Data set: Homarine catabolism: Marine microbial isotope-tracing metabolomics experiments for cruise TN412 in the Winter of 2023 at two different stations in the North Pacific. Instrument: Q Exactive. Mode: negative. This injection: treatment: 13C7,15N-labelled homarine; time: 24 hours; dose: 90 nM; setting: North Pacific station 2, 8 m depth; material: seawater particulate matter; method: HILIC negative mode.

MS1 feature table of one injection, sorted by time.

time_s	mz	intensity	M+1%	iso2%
1028	61.017	2.6e5	-	-
1028	151.062	3.5e4	-	-
1029	212.235	3.6e4	-	-
1030	61.036	6.0e4	-	-
1031	117.928	1.5e5	-	-
1031	194.905	1.3e5	-	-
1031	220.944	3.7e4	-	-
1032	140.965	1.7e5	-	-
1032	61.027	7.3e4	-	-
1033	61.002	1.3e5	-	-
1033	188.057	4.9e4	-	-
1033	322.918	4.2e4	-	-
1034	61.005	3.8e4	-	-
1035	99.925	5.3e4	-	-
1038	107.037	3.9e4	-	-
1041	212.017	4.1e4	-	-
1041	88.003	3.6e4	-	-
1042	148.961	2.8e5	-	-
1042	61.036	7.6e4	-	-
1043	169.051	4.5e4	-	-
1043	143.035	4.3e4	-	-
1043	159.030	3.4e4	-	-
1046	165.019	1.0e5	-	-
1046	109.941	5.8e4	-	-
1047	209.009	2.4e5	-	-
1047	207.953	3.3e4	-	-
1048	174.078	3.5e4	-	-
1048	134.071	9.6e4	-	-
1048	162.078	3.9e4	-	-
1049	212.132	4.0e4	-	-
1050	101.060	1.3e5	-	-
1052	61.001	2.2e5	-	-
1052	100.003	3.6e4	-	-
1053	94.963	4.2e4	-	-
1055	184.937	6.0e4	-	-
1055	61.037	4.6e4	-	-
1055	200.057	4.5e4	-	-
1056	72.992	4.0e4	-	-
1057	137.940	1.5e5	-	-
1058	114.933	1.2e5	-	-
1058	101.034	4.1e4	-	-
1059	117.928	2.3e5	-	-
1059	194.905	1.8e5	-	-
1059	134.894	1.1e5	-	-
1060	99.925	7.5e4	-	-
1060	84.027	3.8e4	-	-
1061	118.926	6.2e4	-	-
1061	173.977	4.3e4	-	-
1061	274.909	4.3e4	-	-
1061	196.062	4.0e4	-	-
1062	237.124	3.4e4	-	-
1063	136.891	3.5e4	-	-
1064	171.138	3.8e4	-	-
1065	198.956	7.2e4	-	-
1065	135.067	4.8e4	-	-
1065	205.073	3.8e4	-	-
1065	176.082	3.6e4	-	-
1066	61.002	2.1e5	-	-
1066	148.112	3.6e4	-	-
1067	96.976	4.4e4	-	-
1067	165.041	3.5e4	-	-
1069	213.074	1.3e5	-	-
1070	111.055	1.5e5	-	-
1070	156.056	5.0e4	-	-
1070	188.057	4.6e4	-	-
1070	162.078	4.5e4	-	-
1070	203.093	3.8e4	-	-
1070	94.040	3.7e4	-	-
1071	117.928	1.2e5	-	-
1071	135.055	9.3e4	-	-
1071	211.912	6.7e4	-	-
1071	179.057	6.4e4	-	-
1071	143.035	6.2e4	-	-
1071	151.050	6.1e4	-	-
1071	200.094	5.7e4	-	-
1071	158.046	5.4e4	-	-
1071	178.062	4.4e4	-	-
1071	212.236	4.4e4	-	-
1071	151.062	4.1e4	-	-
1071	176.046	3.6e4	-	-
1071	241.923	3.5e4	-	-
1071	221.445	3.4e4	-	-
1072	61.017	3.2e5	-	-
1072	137.046	5.3e4	-	-
1075	87.019	4.7e4	-	-
1075	230.967	3.3e4	-	-
1076	220.944	4.0e4	-	-
1076	100.003	3.5e4	-	-
1079	61.001	2.7e5	-	-
1079	117.091	8.7e4	-	-
1079	78.918	3.9e4	-	-
1081	174.974	4.5e4	-	-
1081	158.035	3.4e4	-	-
1082	95.060	3.7e4	-	-
1083	146.024	4.0e4	-	-
1083	193.972	3.4e4	-	-
1084	122.035	3.3e5	-	-
1084	148.062	4.7e4	-	-
1084	61.005	4.6e4	-	-
1084	135.019	3.8e4	-	-
1084	146.054	3.8e4	-	-
1085	88.003	3.9e4	-	-
1085	61.036	3.8e4	-	-
1085	123.030	3.7e4	-	-
1087	149.054	3.6e4	-	-
1087	115.050	3.5e4	-	-
1088	157.011	3.7e4	-	-
1088	122.071	3.7e4	-	-
1089	213.074	1.5e5	-	-
1089	93.045	4.0e4	-	-
1089	147.055	3.7e4	-	-
1090	117.020	6.1e4	-	-
1090	149.035	4.1e4	-	-
1091	172.051	4.6e4	-	-
1091	137.054	3.5e4	-	-
1092	61.027	7.2e4	-	-
1092	135.067	5.3e4	-	-
1092	176.082	4.1e4	-	-
1092	200.057	3.6e4	-	-
1093	230.967	3.6e4	-	-
1094	215.074	1.6e5	-	-
1094	169.051	4.9e4	-	-
1094	191.093	4.7e4	-	-
1094	225.089	4.4e4	-	-
1094	205.073	3.8e4	-	-
1096	256.947	8.4e4	-	-
1096	207.953	4.4e4	-	-
1097	191.057	6.6e4	-	-
1097	134.894	3.3e4	-	-
1098	94.040	4.2e4	-	-
1099	176.046	5.2e4	-	-
1099	129.030	3.6e4	-	-
1099	96.976	3.3e4	-	-
1100	214.933	5.0e4	-	-
1101	171.138	4.5e4	-	-
1101	322.918	3.6e4	-	-
1102	283.637	4.3e4	-	-
1102	88.003	3.7e4	-	-
1102	112.984	3.4e4	-	-
1102	157.011	3.5e4	-	-
1102	118.004	3.5e4	-	-
1103	91.021	1.9e5	-	-
1103	78.918	4.2e4	-	-
1103	146.054	3.8e4	-	-
1104	95.060	4.9e4	-	-
1104	258.944	3.4e4	-	-
1105	87.044	2.4e5	-	-
1105	73.016	4.3e4	-	-
1105	107.037	4.1e4	-	-
1105	148.112	3.5e4	-	-
1106	143.035	4.5e4	-	-
1106	121.059	4.3e4	-	-
1106	199.062	3.8e4	-	-
1106	220.944	3.7e4	-	-
1108	94.963	4.8e4	-	-
1108	147.055	3.7e4	-	-
1110	155.035	4.4e4	-	-
1110	88.003	3.9e4	-	-
1111	214.082	1.1e5	-	-
1112	61.001	2.2e5	-	-
1112	144.056	1.1e5	-	-
1112	172.051	4.0e4	-	-
1113	159.030	5.0e4	-	-
1113	210.078	4.9e4	-	-
1113	230.967	3.7e4	-	-
1113	165.040	3.6e4	-	-
1114	73.028	1.9e5	-	-
1114	191.093	7.0e4	-	-
1114	107.037	6.0e4	-	-
1114	177.041	4.3e4	-	-
1114	134.960	3.7e4	-	-
1114	80.011	3.5e4	-	-
1115	237.124	4.1e4	-	-
1115	112.998	3.6e4	-	-
1116	129.030	5.2e4	-	-
1116	245.914	3.9e4	-	-
1117	207.953	4.5e4	-	-
1118	61.017	2.9e5	-	-
1118	211.912	5.5e4	-	-
1118	102.055	5.0e4	-	-
1118	145.097	4.9e4	-	-
1119	61.036	6.7e4	-	-
1119	212.236	4.1e4	-	-
1119	169.051	4.0e4	-	-
1120	61.027	7.9e4	-	-
1121	208.949	5.4e4	-	-
1122	86.024	2.8e5	-	-
1122	123.055	2.7e5	-	-
1122	111.055	2.4e5	-	-
1122	141.001	8.8e4	-	-
1122	61.003	8.5e4	-	-
1122	180.957	6.7e4	-	-
1122	146.054	6.1e4	-	-
1122	97.003	5.6e4	-	-
1122	159.030	5.3e4	-	-
1122	93.045	5.0e4	-	-
1122	167.057	4.8e4	-	-
1122	203.093	4.7e4	-	-
1122	196.062	4.5e4	-	-
1122	72.992	4.2e4	-	-
1122	172.051	4.2e4	-	-
1122	176.082	4.1e4	-	-
1122	162.030	3.6e4	-	-
1122	177.041	3.4e4	-	-
1122	190.061	3.3e4	-	-
1123	230.105	4.1e4	-	-
1124	188.954	5.2e4	-	-
1124	214.933	4.6e4	-	-
1125	155.035	3.5e4	-	-
1126	272.924	6.8e4	-	-
1126	158.071	4.6e4	-	-
1126	283.630	3.8e4	-	-
1127	122.071	5.3e4	-	-
1127	241.923	4.9e4	-	-
1127	174.974	4.5e4	-	-
1127	200.057	4.2e4	-	-
1127	92.013	3.6e4	-	-
1127	148.112	3.4e4	-	-
1127	139.061	3.4e4	-	-
1128	101.034	4.7e4	-	-
1128	173.977	4.7e4	-	-
1128	168.041	3.7e4	-	-
1129	114.019	1.0e5	-	-
1129	84.044	5.3e4	-	-
1129	141.066	3.8e4	-	-
1129	131.043	3.6e4	-	-
1129	85.040	3.5e4	-	-
1129	242.105	3.4e4	-	-
1129	222.929	4.7e4	-	-
1129	123.030	4.1e4	-	-
1130	115.014	4.0e4	-	-
1131	61.002	1.9e5	-	-
1131	169.051	3.7e4	-	-
1132	76.987	1.8e5	-	-
1132	116.034	4.6e4	-	-
1132	204.088	4.3e4	-	-
1136	211.912	3.7e4	-	-
1137	61.017	3.1e5	-	-
1137	149.962	4.9e4	-	-
1137	254.913	3.4e4	-	-
1138	157.011	4.0e4	-	-
1142	167.927	5.1e4	-	-
1143	149.054	4.4e4	-	-
1144	138.931	1.9e5	-	-
1144	260.861	7.0e4	-	-
1144	318.852	4.8e4	-	-
1144	196.922	4.5e4	-	-
1144	146.920	4.3e4	-	-
1144	78.958	2.0e5	-	-
1144	300.854	7.3e4	-	-
1144	249.970	4.7e4	-	-
1144	134.894	3.7e4	-	-
1144	212.132	3.6e4	-	-
1144	225.918	3.5e4	-	-
1144	99.925	3.4e4	-	-
1145	260.874	5.1e4	-	-
1145	128.034	4.4e4	-	-
1145	176.057	4.3e4	-	-
1145	137.071	3.4e4	-	-
1145	96.044	3.3e4	-	-
1146	278.871	4.5e4	-	-
1146	164.057	3.6e4	-	-
1148	214.081	1.5e5	-	-
1148	137.054	4.7e4	-	-
1148	139.432	3.7e4	-	-
1148	255.100	3.6e4	-	-
1149	147.055	3.7e4	-	-
1150	61.027	7.2e4	-	-
1151	110.043	9.9e4	-	-
1151	104.024	8.0e4	-	-
1151	230.105	4.4e4	-	-
1151	243.100	4.2e4	-	-
1151	153.030	4.2e4	-	-
1151	125.071	3.6e4	-	-
1152	94.040	5.5e4	-	-
1152	220.084	3.8e4	-	-
1152	88.003	3.5e4	-	-
1153	220.944	4.4e4	-	-
1153	263.912	3.5e4	-	-
1154	120.019	1.0e5	-	-
1155	107.037	5.1e4	-	-
1155	203.057	3.9e4	-	-
1156	61.005	4.2e4	-	-
1156	96.976	3.6e4	-	-
1158	151.062	7.6e4	-	-
1158	158.035	6.5e4	-	-
1158	85.040	4.8e4	-	-
1158	148.062	4.4e4	-	-
1158	155.035	4.2e4	-	-
1158	85.003	3.3e4	-	-
1159	238.949	5.4e4	-	-
1159	143.035	4.6e4	-	-
1159	123.030	4.4e4	-	-
1159	115.014	3.8e4	-	-
1159	93.017	3.4e4	-	-
1160	122.071	3.8e4	-	-
1161	61.036	7.2e4	-	-
1161	100.003	4.5e4	-	-
1161	141.066	3.8e4	-	-
1162	148.112	3.5e4	-	-
1163	190.062	4.1e4	-	-
1163	222.930	3.5e4	-	-
1164	138.066	2.0e5	-	-
1164	116.024	1.9e5	-	-
1164	119.024	1.5e5	-	-
1164	152.046	1.4e5	-	-
1164	146.035	1.4e5	-	-
1164	190.073	1.2e5	-	-
1164	108.056	1.2e5	-	-
1164	98.035	9.7e4	-	-
1164	117.020	8.5e4	-	-
1164	188.057	8.5e4	-	-
1164	204.088	8.3e4	-	-
1164	117.045	7.8e4	-	-
1164	191.093	7.7e4	-	-
1164	154.061	7.6e4	-	-
1164	176.082	7.1e4	-	-
1164	162.078	5.7e4	-	-
1164	135.019	5.4e4	-	-
1164	168.041	5.3e4	-	-
1164	167.057	5.3e4	-	-
1164	177.041	5.2e4	-	-
1164	149.035	5.1e4	-	-
1164	180.077	4.9e4	-	-
1164	102.055	4.6e4	-	-
1164	207.953	4.3e4	-	-
1164	119.035	4.3e4	-	-
1164	119.048	4.1e4	-	-
1164	230.967	3.9e4	-	-
1164	85.003	3.9e4	-	-
1164	199.073	3.8e4	-	-
1164	218.068	3.7e4	-	-
1164	131.043	3.7e4	-	-
1164	182.056	3.3e4	-	-
1165	116.034	4.1e4	-	-
1165	155.035	3.8e4	-	-
1166	138.019	6.6e4	-	-
1166	241.923	4.2e4	-	-
1166	99.055	3.6e4	-	-
1167	211.912	5.4e4	-	-
1167	131.082	5.0e4	-	-
1167	243.100	3.7e4	-	-
1167	155.045	3.6e4	-	-
1167	96.044	3.5e4	-	-
1168	147.055	5.1e4	-	-
1168	174.974	4.3e4	-	-
1168	220.944	4.0e4	-	-
1168	203.057	3.6e4	-	-
1169	99.925	3.6e4	-	-
1170	173.083	1.2e5	-	-
1170	229.084	6.0e4	-	-
1170	196.062	5.9e4	-	-
1170	200.057	5.2e4	-	-
1171	173.104	1.4e5	-	-
1172	225.089	5.5e4	-	-
1172	190.062	4.4e4	-	-
1172	115.050	4.2e4	-	-
1174	263.912	4.2e4	-	-
1175	117.020	8.3e4	-	-
1175	238.949	4.7e4	-	-
1176	183.067	7.1e4	-	-
1176	158.071	5.6e4	-	-
1176	135.038	4.7e4	-	-
1176	172.051	4.4e4	-	-
1176	188.094	4.4e4	-	-
1176	119.043	4.2e4	-	-
1176	207.088	3.9e4	-	-
1176	212.235	3.7e4	-	-
1177	91.031	3.7e4	-	-
1178	61.002	2.4e5	-	-
1178	159.030	5.0e4	-	-
1178	214.933	4.7e4	-	-
1178	164.057	3.4e4	-	-
1178	182.056	3.3e4	-	-
1180	261.913	5.5e4	-	-
1181	128.034	3.9e4	-	-
1185	61.027	6.0e4	-	-
1185	178.915	5.6e4	-	-
1185	93.045	5.1e4	-	-
1185	166.952	4.2e4	-	-
1185	72.992	4.1e4	-	-
1186	102.055	3.5e4	-	-
1188	149.035	4.7e4	-	-
1188	92.013	3.5e4	-	-
1189	76.987	1.6e5	-	-
1189	164.046	1.0e5	-	-
1189	138.030	8.9e4	-	-
1189	151.062	7.2e4	-	-
1189	97.003	4.4e4	-	-
1190	132.019	6.5e4	-	-
1190	174.940	5.6e4	-	-
1190	84.044	3.9e4	-	-
1191	61.036	6.2e4	-	-
1191	102.055	3.7e4	-	-
1191	121.059	3.4e4	-	-
1193	155.035	3.7e4	-	-
1196	73.028	1.5e5	-	-
1196	207.088	3.5e4	-	-
1197	94.963	4.1e4	-	-
1200	263.912	3.9e4	-	-
